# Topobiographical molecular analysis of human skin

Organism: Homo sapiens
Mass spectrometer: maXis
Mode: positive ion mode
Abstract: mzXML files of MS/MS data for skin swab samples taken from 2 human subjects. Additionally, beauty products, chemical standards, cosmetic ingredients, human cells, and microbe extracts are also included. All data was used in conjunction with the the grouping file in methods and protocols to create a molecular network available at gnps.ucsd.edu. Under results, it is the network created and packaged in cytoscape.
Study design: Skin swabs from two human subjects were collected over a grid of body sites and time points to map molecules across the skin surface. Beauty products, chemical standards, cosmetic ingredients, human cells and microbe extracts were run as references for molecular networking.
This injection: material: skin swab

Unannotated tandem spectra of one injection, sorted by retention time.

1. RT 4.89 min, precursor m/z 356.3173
353.233 3
338.239 3
331.111 3
323.205 3
312.038 3
299.214 4
298.208 23
297.205 100
279.204 3
279.114 4
268.133 3
266.093 3
249.100 3
233.077 3
214.190 4
213.185 18
195.174 11
179.109 3
169.084 3
163.072 18
160.985 3
159.080 3
147.118 3
144.104 3
134.105 3
115.085 3
113.080 3
81.049 3

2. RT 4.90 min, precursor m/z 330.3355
314.297 7
312.664 7
312.288 15
295.284 15
294.280 18
280.234 8
279.195 7
277.252 11
277.216 7
275.203 10
274.180 7
270.276 9
269.245 7
266.167 7
265.213 7
264.266 12
262.257 7
183.136 7
177.092 8
169.085 8
155.107 7
149.059 100
141.094 7
117.068 10
115.059 7
107.052 8
105.032 21
98.982 11

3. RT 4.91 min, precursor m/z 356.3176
331.056 5
312.731 5
301.220 5
298.209 34
298.135 5
297.206 100
295.232 5
281.211 13
263.196 5
253.994 6
240.135 5
214.184 8
213.183 40
209.085 6
199.894 6
195.175 55
189.073 5
185.073 5
169.211 5
163.074 28
157.897 5
149.129 5
147.116 5
145.044 5
139.047 6
128.073 5
106.037 5
105.036 9

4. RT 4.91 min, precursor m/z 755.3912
569.337 53
516.222 38
515.227 38
455.202 78
396.187 45
395.184 40
253.158 64
239.141 36
211.148 41
201.169 36
195.120 79
183.116 45
182.107 47
181.100 38
169.099 36
167.085 100
155.086 44
153.069 39
152.059 54
146.088 35
143.087 47
141.072 33
128.061 56
123.077 34
119.084 35
117.071 47
95.050 33
91.055 41

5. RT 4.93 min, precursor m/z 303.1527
288.178 78
287.205 100
285.118 55
283.181 58
282.706 53
281.144 58
273.118 50
272.146 63
261.147 50
256.265 50
249.147 67
243.062 65
240.095 55
237.086 58
235.206 65
220.152 63
216.065 53
211.102 48
178.065 60
169.063 63
154.004 65
149.061 67
137.029 50
135.081 65
124.047 53
123.076 55
107.088 50
106.035 60

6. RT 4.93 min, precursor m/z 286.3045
284.293 16
270.264 8
268.263 100
268.199 9
267.720 8
267.194 8
267.151 7
267.058 8
251.199 9
250.187 7
249.059 8
233.147 8
227.205 7
225.139 8
215.195 8
214.105 9
203.176 9
197.012 8
186.091 8
184.074 8
180.004 8
179.107 10
141.021 9
119.077 7
117.053 10
109.101 14
104.078 8
100.077 8

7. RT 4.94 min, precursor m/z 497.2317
495.284 16
494.285 29
481.262 15
451.148 15
445.299 22
394.150 15
380.173 17
366.140 21
359.150 16
354.205 15
336.140 17
275.142 15
265.109 16
262.114 39
261.110 100
241.150 14
230.118 14
227.122 15
227.055 15
189.116 15
183.098 15
143.007 15
141.113 15
127.110 14
125.101 17
125.058 14
121.101 17
119.084 14

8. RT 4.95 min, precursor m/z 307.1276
305.182 34
304.172 28
292.262 100
289.179 26
287.201 35
253.161 36
249.147 26
249.112 27
243.059 28
227.065 29
220.116 28
214.108 30
203.145 33
193.121 42
177.128 27
169.092 44
163.078 25
162.069 26
155.104 25
151.080 26
151.060 25
147.117 27
143.075 29
135.044 38
129.070 27
125.060 26
123.081 42
121.094 26

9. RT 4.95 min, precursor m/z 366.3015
349.258 23
348.253 100
347.188 20
345.692 21
329.214 21
328.255 26
320.108 24
303.074 23
289.242 25
276.202 23
267.148 24
267.125 20
253.085 28
249.784 28
243.102 26
235.066 26
211.145 20
209.114 23
207.123 22
201.124 23
187.153 20
176.031 20
168.087 19
135.116 24
133.103 24
114.059 20
110.071 21
105.069 27

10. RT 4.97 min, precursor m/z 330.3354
313.297 5
312.291 11
311.185 5
295.281 35
295.222 5
294.279 95
293.214 7
277.252 9
275.157 6
264.268 18
259.134 7
251.198 4
250.124 4
249.269 4
217.118 5
211.208 6
206.071 4
178.025 4
176.038 4
151.110 4
150.064 18
149.060 100
143.104 6
139.075 6
123.115 4
111.116 4
109.098 5
105.033 11

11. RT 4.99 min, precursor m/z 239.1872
232.170 7
220.143 8
216.056 10
215.029 8
202.112 8
199.130 7
193.061 8
186.051 8
185.127 8
180.050 7
164.079 7
163.075 100
151.108 5
147.079 7
139.106 7
127.007 9
125.096 9
123.039 7
117.088 9
106.038 9
105.033 81

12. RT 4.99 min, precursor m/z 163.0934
151.053 11
147.113 6
147.050 6
145.099 8
139.049 9
128.986 8
123.081 9
119.084 7
106.035 21
105.033 100

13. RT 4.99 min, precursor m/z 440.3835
425.241 28
420.228 27
381.280 31
356.127 34
310.120 31
304.145 35
285.222 31
279.237 63
277.174 28
277.108 28
267.169 33
263.237 27
255.047 25
249.200 35
247.086 28
239.161 100
233.080 37
225.145 35
215.128 30
209.059 29
205.057 33
193.102 31
152.118 27
145.098 27
139.113 27
133.103 31
109.105 28
85.031 25

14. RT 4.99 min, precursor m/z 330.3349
314.061 7
311.056 12
297.202 7
297.160 8
295.282 10
295.224 10
294.282 17
293.211 8
290.176 7
277.220 8
265.276 7
253.212 7
238.189 7
219.121 8
202.166 7
189.113 7
185.070 7
171.103 12
151.097 8
151.009 8
150.062 16
149.059 100
143.104 7
140.114 7
135.014 9
106.033 8
105.033 37
95.086 7

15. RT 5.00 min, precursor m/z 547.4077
545.339 22
531.336 18
530.341 24
529.341 55
527.345 14
512.330 11
511.329 34
493.314 17
388.240 28
387.238 100
372.242 11
370.225 11
369.227 21
360.246 16
359.245 49
341.167 14
337.107 31
284.162 11
275.197 13
245.141 16
233.083 11
226.118 11
217.142 28
199.146 11
173.078 14
171.109 16
125.095 13
107.085 15

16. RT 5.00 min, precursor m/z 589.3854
586.441 8
573.322 8
572.317 20
571.311 96
555.307 18
554.306 29
553.300 71
536.290 15
535.295 25
416.239 34
415.233 90
403.226 10
402.219 27
401.217 100
398.224 20
397.218 37
384.211 15
383.204 91
365.135 8
349.199 10
261.108 9
228.135 10
227.128 84
213.111 50
153.088 12
139.071 13
125.097 13
97.101 8

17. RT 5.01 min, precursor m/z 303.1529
301.137 62
293.120 62
285.209 68
285.065 38
272.146 82
269.091 62
267.206 59
263.124 59
249.191 79
243.080 59
239.123 68
227.121 73
221.100 94
210.034 65
198.113 62
195.093 100
182.099 68
163.078 65
153.021 56
152.145 62
150.060 65
145.090 56
142.078 56
139.003 65
102.092 76

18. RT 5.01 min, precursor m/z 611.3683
609.361 97
609.314 91
595.538 68
574.342 74
553.307 100
544.577 74
525.215 68
481.210 68
382.183 68
365.142 79
353.094 68
334.240 71
307.238 65
285.168 97
255.177 65
230.076 68
227.178 68
225.139 74
211.093 76
196.086 79
193.085 68
187.093 76
181.121 65
161.061 68
159.121 88
142.074 94
125.101 71
121.068 65

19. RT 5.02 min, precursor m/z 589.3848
572.314 29
571.310 61
557.378 13
554.306 30
553.301 47
536.295 11
521.340 13
435.169 11
429.252 13
417.250 13
416.235 16
415.234 29
414.225 14
402.223 25
401.217 100
397.221 37
385.258 13
383.208 31
351.215 12
349.192 11
337.110 13
267.162 13
261.113 11
245.136 15
227.127 49
213.111 29
171.102 20
105.068 12

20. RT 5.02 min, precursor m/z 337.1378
335.220 100
335.171 32
323.660 22
319.190 26
301.218 29
299.244 23
282.174 19
277.207 18
277.134 20
258.046 33
256.111 20
245.143 19
234.113 22
219.167 24
212.076 23
209.152 21
205.042 20
187.088 18
174.128 20
174.092 18
159.973 22
156.114 17
154.049 17
149.095 23
127.085 20
121.064 20
113.057 20
91.053 21

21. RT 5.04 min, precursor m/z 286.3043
269.264 20
268.262 100
268.195 6
262.139 4
250.256 6
247.086 4
241.202 5
239.253 4
239.203 4
238.907 4
237.113 4
215.203 4
211.131 4
193.193 4
184.160 4
173.049 4
164.085 4
164.052 5
151.141 4
142.140 4
137.136 4
133.101 4
123.114 4
117.087 4
115.074 4
114.967 4
107.081 4
93.068 4

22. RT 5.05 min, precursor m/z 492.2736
489.334 9
444.827 6
437.324 7
399.142 7
392.335 6
381.191 6
342.102 8
341.101 48
265.106 17
257.073 7
237.073 7
211.101 7
207.063 9
194.089 13
193.085 88
191.110 6
151.004 6
150.065 10
149.099 9
149.059 100
149.024 10
131.079 6
125.095 7
118.093 11
117.091 27
106.034 16
105.089 8
105.034 33

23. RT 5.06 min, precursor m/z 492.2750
490.327 4
489.319 6
475.197 5
459.302 4
399.151 6
369.149 3
353.173 3
347.199 3
342.106 12
341.101 45
309.137 3
265.107 7
261.105 4
237.075 4
221.116 4
211.097 16
207.063 6
194.090 10
193.087 50
193.050 3
185.088 4
163.075 4
150.062 8
149.059 100
149.024 8
118.094 10
117.090 37
105.034 18

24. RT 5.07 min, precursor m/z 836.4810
761.336 33
760.353 35
759.346 50
700.320 81
699.319 100
640.292 39
639.295 63
519.258 70
481.216 53
447.271 32
421.203 38
399.218 57
339.197 34
245.153 34
221.131 66
209.128 33
183.116 42
171.114 33
161.095 41
155.086 38
143.085 45
141.071 36
131.086 44
124.080 40
119.086 65
105.070 43
95.050 48
91.054 43

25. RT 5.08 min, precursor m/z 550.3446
548.395 10
548.335 12
547.361 15
475.236 14
474.230 27
473.239 82
443.897 8
429.153 8
413.214 16
369.208 8
339.110 12
337.102 27
291.159 7
258.123 9
247.170 7
234.156 17
233.153 100
227.058 12
174.135 10
173.132 61
145.100 11
131.084 11
119.085 11
117.070 17
115.006 8
110.073 8
100.990 7
95.044 7

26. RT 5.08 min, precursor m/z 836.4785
759.338 100
700.329 52
699.327 72
640.301 36
639.301 44
579.274 56
541.246 39
520.256 36
460.243 45
399.212 54
357.199 40
321.183 33
279.173 36
263.159 42
233.128 39
221.134 66
211.136 40
209.129 34
193.100 37
169.101 56
166.077 35
159.079 41
143.084 42
131.082 47
115.052 44
107.085 44
105.070 41
95.047 40

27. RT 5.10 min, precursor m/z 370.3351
357.215 15
356.211 100
341.186 8
340.180 15
312.223 28
311.221 92
311.152 10
209.188 22
191.180 26
163.073 9
144.099 12
121.101 11

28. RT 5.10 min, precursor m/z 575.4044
558.337 23
557.332 67
555.341 8
540.326 17
539.319 48
537.340 10
455.264 9
437.260 8
417.237 7
416.233 13
415.233 49
399.236 15
397.225 15
388.240 51
387.237 100
370.233 13
369.226 59
365.134 16
338.108 15
337.105 51
293.205 7
261.110 30
247.167 7
246.140 14
245.138 41
229.142 13
227.127 70
125.097 22

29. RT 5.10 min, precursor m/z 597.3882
595.343 100
578.317 15
564.295 17
562.390 18
561.301 13
560.269 12
529.383 16
497.044 11
490.188 13
369.235 15
365.134 14
359.180 18
338.097 11
337.102 21
305.146 12
275.099 11
267.166 13
221.153 13
208.025 13
191.146 14
185.016 12
184.086 11
165.082 11
160.990 11
149.097 13
125.103 11
107.086 22
105.032 13

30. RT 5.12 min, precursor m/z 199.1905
199.189 70
197.118 30
187.984 15
184.133 14
179.107 17
160.993 19
159.948 15
159.144 13
157.126 13
157.052 15
153.093 14
151.102 19
143.973 15
141.931 14
139.099 13
135.958 18
128.049 17
124.969 18
121.060 15
115.074 15
114.973 13
114.091 14
112.123 18
111.116 100
100.075 29

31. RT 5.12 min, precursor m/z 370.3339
358.220 31
357.213 29
356.213 100
349.119 30
340.174 47
337.231 28
335.149 36
311.222 79
276.113 25
271.196 26
268.107 43
267.157 29
263.095 30
251.160 31
239.156 26
236.128 28
235.119 30
233.156 28
231.211 28
213.178 28
207.094 29
190.014 25
179.114 31
177.130 25
176.110 28
133.085 25
120.058 29
114.106 31

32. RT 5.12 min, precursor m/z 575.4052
557.327 13
544.325 10
539.323 22
538.335 10
519.313 11
504.956 10
437.251 16
415.238 16
402.223 12
399.241 19
387.236 30
383.247 10
369.231 18
366.137 10
365.136 19
339.119 11
338.104 27
337.104 100
311.219 13
293.209 12
278.218 9
277.215 11
262.113 12
261.112 50
245.138 25
228.132 10
227.129 29
117.074 9

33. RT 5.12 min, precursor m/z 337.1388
335.220 100
335.182 22
317.095 24
306.939 26
295.077 26
288.171 29
280.278 22
276.228 26
273.185 28
263.166 27
252.124 24
238.121 32
237.119 22
227.121 31
217.080 33
198.101 23
190.829 28
184.162 24
181.091 22
179.005 22
166.055 21
145.058 26
141.028 28
138.099 21
133.101 21
95.085 21
95.046 26
93.066 22

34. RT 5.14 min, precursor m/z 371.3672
357.222 3
356.212 4
270.269 2
269.267 20
268.263 100

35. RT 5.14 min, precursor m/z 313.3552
296.222 6
295.225 14
280.239 6
279.232 12
279.189 8
278.224 6
277.215 9
275.203 7
268.263 45
261.217 14
261.105 6
232.134 7
229.085 6
221.112 7
221.061 6
195.140 6
195.099 6
191.184 6
175.087 6
157.081 6
150.068 12
149.060 100
136.090 6
125.096 6
119.083 6
107.089 6
106.090 6
105.033 22

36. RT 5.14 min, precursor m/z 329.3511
318.725 9
297.131 8
277.218 44
270.274 8
270.064 8
269.265 15
268.262 55
255.161 8
255.056 10
254.123 8
226.121 8
223.980 8
219.206 8
219.100 8
211.131 8
195.096 11
179.114 8
155.109 8
153.085 8
150.064 10
149.059 100
123.120 8
109.097 8
107.086 9
105.074 8
105.033 25
104.999 8
99.048 8

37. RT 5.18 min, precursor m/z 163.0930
158.062 6
141.082 5
124.009 5
119.053 7
106.036 12
105.034 100
101.949 6

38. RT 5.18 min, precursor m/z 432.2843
417.237 7
416.210 10
415.212 64
412.204 8
407.086 7
379.328 8
349.156 9
337.235 7
325.167 8
323.253 7
320.664 9
318.176 7
310.162 9
297.805 7
295.111 7
283.178 7
282.150 11
281.140 34
245.140 8
216.070 7
196.081 7
166.024 8
136.084 9
135.080 40
129.057 13
120.089 13
119.085 100
107.085 19

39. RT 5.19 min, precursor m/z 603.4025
586.329 15
585.325 42
569.317 6
568.320 16
567.315 48
551.321 3
550.307 6
549.308 6
417.237 6
416.236 19
415.232 100
399.228 4
398.225 19
397.222 58
379.206 4
367.147 5
366.138 11
365.136 37
261.108 12
245.137 6
241.145 3
228.131 7
227.128 56
171.101 6
154.095 3
153.091 4
125.095 9
107.084 4

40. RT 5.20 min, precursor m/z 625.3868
623.323 37
623.271 26
611.359 28
588.364 23
587.331 30
567.336 22
533.334 26
472.181 24
471.702 22
418.245 22
397.242 26
338.106 61
337.238 40
337.104 100
324.931 22
303.109 25
297.171 21
253.151 28
231.166 33
227.140 27
219.137 27
213.027 22
212.984 21
153.088 21
128.114 20
111.078 21
107.088 45
97.067 22

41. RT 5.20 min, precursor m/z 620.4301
603.339 18
586.346 14
585.326 49
568.318 21
567.322 28
416.237 30
415.233 100
409.265 11
398.227 22
397.224 41
366.133 11
365.136 22
338.119 13
337.105 66
335.214 14
310.229 13
303.143 15
303.119 11
251.122 13
241.153 14
228.128 16
227.128 51
186.097 12
171.103 14
153.090 14
125.096 34
117.069 11
97.069 12

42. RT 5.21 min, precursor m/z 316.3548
298.316 4
279.235 7
272.090 3
266.148 2
262.147 2
241.165 3
229.163 2
205.113 2
184.025 3
183.130 2
181.086 3
174.121 2
162.127 2
153.093 5
151.068 2
150.061 12
149.059 100
144.112 2
139.075 2
138.102 2
136.088 3
127.148 2
120.088 3
108.088 3
107.090 2
106.086 6
106.034 4
105.033 13

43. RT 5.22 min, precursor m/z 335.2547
333.200 22
317.215 24
315.154 22
297.078 22
295.022 21
283.087 22
265.114 22
259.133 21
250.117 23
248.936 21
245.106 22
209.139 21
196.106 28
174.055 20
169.089 21
167.068 21
157.124 22
150.063 80
149.058 87
139.815 20
138.141 24
137.096 20
126.065 20
119.088 20
111.114 23
106.038 24
105.031 100
104.958 27

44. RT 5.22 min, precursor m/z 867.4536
852.299 46
816.022 44
759.579 48
691.406 44
647.167 44
561.295 46
509.945 46
495.206 44
474.270 44
385.041 56
374.237 43
371.232 43
367.213 65
344.355 43
344.310 87
305.189 100
283.030 41
279.098 46
278.121 43
264.170 48
233.129 41
181.107 44
177.058 57
169.099 43
167.078 46
137.059 78
119.084 43
115.085 46

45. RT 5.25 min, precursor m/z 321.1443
319.178 31
308.148 30
307.154 32
295.180 33
293.157 29
291.118 32
277.094 28
275.132 26
267.069 26
263.078 26
259.175 55
222.064 29
219.108 28
205.107 28
193.057 26
191.104 28
177.088 39
176.082 100
165.080 29
161.060 38
151.078 57
145.097 28
133.065 52
129.070 45
116.063 31
113.112 30
105.034 28
103.054 33

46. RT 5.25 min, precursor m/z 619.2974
617.359 16
610.319 5
599.327 7
559.288 9
538.359 5
458.496 5
448.205 6
412.240 5
381.903 5
381.135 12
323.109 7
322.113 20
321.213 8
321.203 5
321.108 100
313.121 5
312.185 5
309.140 5
259.169 11
243.182 6
237.076 5
218.162 5
200.153 5
199.143 5
183.044 6
131.083 6
125.107 5
97.102 5

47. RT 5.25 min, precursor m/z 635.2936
633.362 7
632.384 6
599.352 7
560.272 10
559.276 20
499.282 7
499.246 6
395.168 7
379.204 6
365.139 9
353.090 5
338.108 9
337.105 22
335.188 7
323.108 7
322.112 27
321.204 7
321.110 100
320.791 6
319.187 6
284.088 5
259.170 37
233.153 7
199.148 9
171.085 6
145.103 5
142.073 5
105.068 8

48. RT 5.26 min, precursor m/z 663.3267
661.388 10
661.300 11
660.378 8
622.893 9
565.192 8
555.122 8
478.327 9
441.145 9
415.205 8
410.240 9
400.195 9
397.222 9
380.168 10
366.137 11
365.220 16
365.136 41
361.225 9
337.103 16
322.117 26
321.110 100
300.142 8
291.159 8
256.067 9
250.130 8
225.114 8
223.117 9
158.110 8
120.071 9

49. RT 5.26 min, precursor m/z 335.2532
333.204 40
324.161 60
320.239 48
319.224 46
297.297 48
295.032 40
294.227 40
264.234 44
236.011 44
233.994 44
221.120 56
196.866 42
174.018 54
150.063 81
149.057 100
137.094 79
130.083 54
124.108 48
119.081 44
114.980 40
111.082 52
95.052 54

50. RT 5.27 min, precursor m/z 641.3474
639.370 41
639.262 58
581.266 28
566.344 25
561.303 41
473.210 23
413.400 28
365.137 34
342.207 41
337.106 27
306.227 23
291.169 23
261.108 30
214.121 25
199.145 97
173.099 26
171.112 57
157.097 35
145.097 26
144.090 26
143.086 24
131.083 29
129.068 100
117.071 30
116.068 23
106.037 27
105.068 28
95.087 22

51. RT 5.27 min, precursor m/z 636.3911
633.384 10
633.336 11
561.282 10
560.280 52
559.275 100
499.253 24
449.257 12
379.208 13
338.104 11
337.234 9
337.102 19
325.210 10
321.108 36
319.189 38
260.169 12
259.168 95
220.172 9
213.114 9
199.150 30
170.104 13
157.101 15
145.102 19
143.066 10
142.075 9
141.072 10
129.068 26
123.076 14
119.085 11
